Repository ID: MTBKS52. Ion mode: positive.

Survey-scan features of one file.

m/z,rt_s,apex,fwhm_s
236.944,378,9.1e0,7
112.517,378,7.1e0,4
179.144,378,3.0e1,3
715.301,378,2.4e1,4
482.333,379,3.2e1,3
683.359,379,1.0e1,4
714.292,380,3.8e1,5
257.227,380,3.3e1,3
115.971,380,1.8e1,3
145.933,381,1.5e1,11
457.113,382,2.8e1,3
154.997,382,3.2e1,15
184.986,383,8.1e0,5
125.970,383,6.1e0,4
186.957,383,4.5e1,5
115.966,383,2.1e1,14
185.985,385,1.2e1,6
112.018,385,2.6e1,9
114.971,385,1.5e1,5
201.008,385,9.1e0,2
112.960,386,1.7e1,7
110.020,387,2.7e1,22
169.979,387,1.7e1,8
158.003,388,2.2e1,19
171.990,388,1.7e1,6
419.097,388,1.0e1,4
145.931,389,1.8e1,9
112.521,389,8.1e0,4
823.359,390,2.4e1,4
102.091,390,2.0e1,8
303.877,391,7.1e0,4
111.984,392,2.4e1,12
184.982,392,8.1e0,4
112.014,393,3.3e1,9
186.961,393,5.2e1,14
143.962,393,1.2e1,8
171.992,394,1.4e1,7
154.993,395,2.7e1,4
112.520,396,8.1e0,5
114.975,396,1.4e1,4
549.310,397,3.2e1,4
158.001,397,1.9e1,3
801.307,397,1.8e1,5
142.969,397,9.6e0,6
140.993,397,8.7e0,5
182.983,398,2.5e1,4
201.007,399,1.5e1,4
130.010,399,7.1e0,6
169.981,400,2.5e1,6
186.956,400,5.5e1,5
102.094,400,1.9e1,10
100.510,400,1.9e1,11
100.506,401,1.4e1,6
143.965,401,1.3e1,10
138.982,401,6.1e0,5
112.961,402,2.0e1,3
184.981,402,1.2e1,3
140.959,402,7.1e0,2
115.965,403,2.1e1,5
201.013,404,2.3e1,6
102.017,404,6.5e0,4
186.961,404,4.8e1,4
201.009,406,1.6e1,5
113.021,407,6.4e0,5
110.019,408,2.8e1,31
258.885,410,1.3e1,6
143.962,410,1.3e1,4
140.999,410,7.1e0,4
112.017,411,4.1e1,21
112.961,411,1.6e1,5
114.971,411,1.6e1,8
142.968,411,1.1e1,9
158.005,412,1.4e1,6
112.520,412,7.1e0,6
111.987,413,2.4e1,3
129.957,413,1.0e1,5
117.938,414,7.4e0,3
145.928,415,2.1e1,4
139.981,415,2.0e1,6
100.508,415,1.6e1,9
171.996,416,1.8e1,5
182.959,417,7.8e0,4
115.964,418,1.7e1,3
139.967,418,1.6e1,3
143.959,419,1.6e1,5
153.987,419,7.5e0,6
112.958,420,1.7e1,4
159.970,420,1.3e1,4
169.978,421,2.0e1,5
111.520,421,1.2e1,10
137.986,421,8.1e0,5
186.962,421,4.7e1,9
154.999,421,3.1e1,6
117.935,421,8.1e0,5
303.892,422,1.2e1,3
149.953,422,1.0e1,8
115.965,424,2.2e1,18
145.047,424,8.6e0,2
111.987,424,2.8e1,9
102.091,424,1.3e1,6
156.966,424,1.0e1,6
112.516,424,8.1e0,5
139.026,424,6.6e0,4
139.990,425,1.7e1,7
114.971,425,1.8e1,3
626.078,426,8.3e0,3
130.008,427,1.0e1,7
102.015,428,7.1e0,5
111.982,428,2.2e1,4
111.520,428,1.5e1,12
307.092,429,4.3e1,4
311.221,429,2.8e1,2
385.154,429,5.7e1,3
360.276,429,3.6e1,4
346.257,429,2.9e1,3
708.373,429,2.0e1,4
1092.511,429,1.7e1,3
133.107,429,1.4e1,5
775.287,429,7.1e0,4
257.192,430,4.8e1,4
374.297,430,3.7e1,4
213.153,430,3.2e1,2
167.145,430,1.3e1,4
121.103,430,1.0e1,3
765.295,430,8.1e0,4
112.517,432,9.1e0,3
201.007,433,1.9e1,14
143.962,433,1.1e1,6
140.996,434,8.7e0,6
114.973,434,1.5e1,7
100.511,435,2.7e1,6
211.136,435,1.9e1,2
171.993,435,1.6e1,6
156.972,435,1.3e1,5
169.983,436,1.8e1,7
100.009,436,7.1e0,4
102.092,436,2.4e1,5
137.983,436,7.1e0,5
154.998,437,3.5e1,10
100.508,437,1.9e1,12
185.986,438,1.2e1,5
528.151,439,1.9e1,5
176.976,439,7.1e0,8
158.004,439,1.5e1,6
110.019,440,3.0e1,13
159.966,440,1.2e1,8
172.001,440,1.1e1,4
101.510,440,7.1e0,7
112.516,441,8.8e0,4
149.953,442,1.0e1,5
184.982,443,1.5e1,10
139.993,443,1.8e1,5
169.973,444,1.7e1,6
111.520,445,1.1e1,8
143.960,445,1.5e1,11
114.972,445,1.5e1,5
208.946,447,6.6e0,6
115.966,449,2.4e1,7
112.963,449,2.1e1,3
171.992,449,1.8e1,4
159.968,449,1.3e1,5
130.006,450,7.1e0,6
323.087,451,2.4e1,2
147.119,451,2.3e1,3
165.127,451,2.2e1,5
238.065,451,1.4e1,4
145.930,451,1.1e1,3
303.890,452,9.9e0,3
112.516,452,9.0e0,7
283.057,452,8.1e0,6
154.997,452,2.9e1,8
137.992,452,8.1e0,7
157.999,453,1.2e1,3
113.018,453,8.1e0,5
110.019,454,2.9e1,21
100.012,454,8.1e0,4
364.149,455,8.1e0,4
178.137,455,6.1e0,4
278.220,455,5.7e1,2
159.117,455,4.6e1,4
367.154,455,3.7e1,5
712.415,455,2.9e1,3
133.104,455,2.9e1,3
171.105,455,2.1e1,2
179.147,455,1.9e1,4
177.130,456,3.9e1,5
167.146,456,2.1e1,4
426.190,456,1.8e1,5
102.094,456,1.7e1,5
720.421,456,1.5e1,3
507.377,456,3.0e1,4
135.121,456,1.8e1,4
301.255,456,1.0e1,3
117.961,456,9.1e0,2
201.008,457,1.4e1,6
364.149,457,8.1e0,4
147.114,457,7.1e0,5
111.983,458,2.8e1,8
201.016,459,1.8e1,5
186.964,459,5.2e1,6
155.000,459,2.4e1,3
130.010,459,9.1e0,5
169.987,460,1.1e1,3
167.147,461,8.1e0,3
273.090,461,2.9e1,4
137.134,461,2.6e1,3
119.087,461,2.1e1,5
105.068,461,7.1e0,3
112.518,462,6.1e0,5
182.981,464,2.8e1,6
114.970,465,1.4e1,12
199.985,465,7.1e0,4
158.004,465,1.5e1,4
130.006,465,6.1e0,5
145.936,466,2.1e1,3
185.983,466,1.1e1,6
142.961,467,8.2e0,4
112.017,469,5.0e1,55
143.959,469,1.6e1,6
117.946,470,1.0e1,3
100.510,470,2.2e1,20
131.970,471,6.1e0,5
158.007,471,1.6e1,4
159.966,472,1.6e1,12
185.991,472,9.1e0,9
102.092,472,2.0e1,21
303.879,472,9.3e0,6
111.517,473,1.0e1,4
128.952,473,5.7e1,9
143.964,473,1.7e1,13
208.951,473,9.1e0,3
110.020,474,2.9e1,3
171.997,474,1.6e1,5
524.281,475,7.1e0,3
602.357,475,9.1e0,3
257.223,476,1.6e1,4
137.990,476,1.1e1,6
680.258,476,7.1e0,5
638.247,477,3.7e1,2
112.960,477,1.9e1,6
111.521,477,1.3e1,4
302.257,477,1.2e1,4
567.323,477,4.1e1,6
531.301,477,1.6e1,4
126.955,478,8.1e0,5
111.516,479,1.1e1,3
145.967,479,7.1e0,3
158.005,480,1.4e1,7
142.960,480,8.4e0,7
115.966,480,2.6e1,28
112.953,481,1.1e1,2
147.968,481,7.1e0,9
186.957,482,4.6e1,4
169.982,483,1.7e1,7
145.960,483,8.9e0,4
111.981,484,2.6e1,8
145.933,485,1.9e1,5
143.959,486,1.6e1,9
112.519,486,1.1e1,19
141.002,486,7.7e0,5
201.006,488,1.6e1,10
140.970,488,6.1e0,2
102.094,489,1.7e1,4
156.977,489,1.5e1,5
159.965,490,1.4e1,12
130.014,490,9.1e0,5
114.972,491,1.6e1,15
138.971,491,1.2e1,3
158.008,491,1.8e1,6
115.970,492,2.3e1,5
102.091,492,1.5e1,5
154.998,492,3.6e1,7
171.993,493,1.8e1,4
137.991,493,1.0e1,6
241.893,493,2.0e1,5
126.968,494,9.1e0,4
185.985,494,8.5e0,4
112.956,495,1.1e1,5
153.983,495,9.1e0,3
176.971,495,7.1e0,6
113.018,496,1.3e1,12
186.959,497,5.2e1,19
228.200,497,3.2e1,10
100.013,497,7.1e0,7
156.969,498,1.6e1,7
149.953,498,1.1e1,4
139.962,498,9.1e0,4
111.982,499,2.8e1,5
115.967,499,2.5e1,50
199.992,499,1.1e1,3
117.938,500,9.1e0,6
139.989,501,2.5e1,7
112.962,501,2.4e1,2
143.964,501,1.6e1,3
113.015,501,1.0e1,3
114.975,504,1.5e1,6
145.933,504,1.8e1,9
111.521,505,1.7e1,12
201.012,505,1.4e1,8
111.986,505,2.7e1,8
139.977,505,2.4e1,3
110.019,506,3.8e1,16
154.997,506,3.0e1,11
143.967,506,2.1e1,4
139.023,507,6.8e0,3
114.969,507,1.6e1,6
130.004,507,9.0e0,5
100.510,508,2.5e1,45
113.021,508,1.1e1,3
185.986,509,1.3e1,6
223.986,509,7.4e0,6
101.011,509,6.1e0,2
100.010,510,7.1e0,10
159.968,511,2.0e1,4
110.021,512,2.8e1,6
171.996,512,1.7e1,4
112.515,512,1.3e1,7
126.958,512,8.1e0,7
142.977,512,1.6e1,6
143.960,513,1.8e1,6
111.519,513,2.1e1,8
126.964,514,1.0e1,6
139.989,514,2.6e1,17
169.976,514,1.8e1,10
111.523,514,1.6e1,5
145.928,515,1.7e1,9
102.092,515,1.5e1,10
158.001,516,1.3e1,4
112.519,516,8.1e0,6
143.967,516,1.6e1,3
165.987,516,6.4e0,5
139.032,517,7.1e0,3
102.013,517,7.1e0,8
236.935,518,1.0e1,4
387.181,518,8.1e0,3
113.017,518,1.2e1,7
147.965,519,7.1e0,4
111.987,519,2.3e1,9
141.000,520,1.4e1,4
149.957,520,7.1e0,6
158.005,521,1.4e1,5
144.984,521,7.1e0,4
100.011,522,8.1e0,5
127.967,522,7.1e0,3
142.964,522,1.0e1,6
112.960,523,1.9e1,9
110.018,524,3.3e1,9
147.971,524,1.1e1,7
169.981,525,2.5e1,8
112.521,525,1.2e1,4
137.989,525,9.6e0,8
274.861,525,7.1e0,4
186.957,525,5.1e1,9
139.994,526,1.8e1,3
159.967,526,1.8e1,11
182.990,526,2.2e1,8
201.008,526,1.7e1,4
156.965,526,1.1e1,6
100.510,527,2.3e1,14
111.984,527,2.6e1,6
153.986,528,8.1e0,6
182.983,528,2.8e1,5
143.957,528,1.4e1,3
154.998,529,3.1e1,6
171.999,529,1.5e1,3
165.992,530,1.1e1,7
131.975,530,8.1e0,3
113.020,531,7.1e0,4
110.020,531,3.6e1,15
241.888,531,2.6e1,10
139.990,532,2.3e1,4
113.015,533,7.2e0,4
186.959,533,5.6e1,6
275.204,534,3.8e1,4
258.895,534,1.3e1,4
143.962,534,1.7e1,8
139.992,536,2.2e1,11
112.518,536,1.4e1,4
158.006,536,1.3e1,8
128.954,537,5.8e1,25
171.994,537,2.2e1,9
199.988,537,9.4e0,3
111.983,537,2.7e1,12
100.013,537,1.0e1,6
187.960,537,9.1e0,5
102.015,538,6.1e0,5
186.962,538,5.2e1,8
169.983,538,2.1e1,6
145.925,540,1.1e1,4
153.985,540,6.5e0,5
154.996,541,2.7e1,5
102.091,541,1.1e1,6
147.968,541,7.1e0,5
128.955,542,4.9e1,6
176.976,542,7.1e0,5
112.522,543,1.2e1,4
182.983,543,2.7e1,7
130.012,543,8.3e0,4
127.974,544,9.9e0,3
184.984,544,2.0e1,8
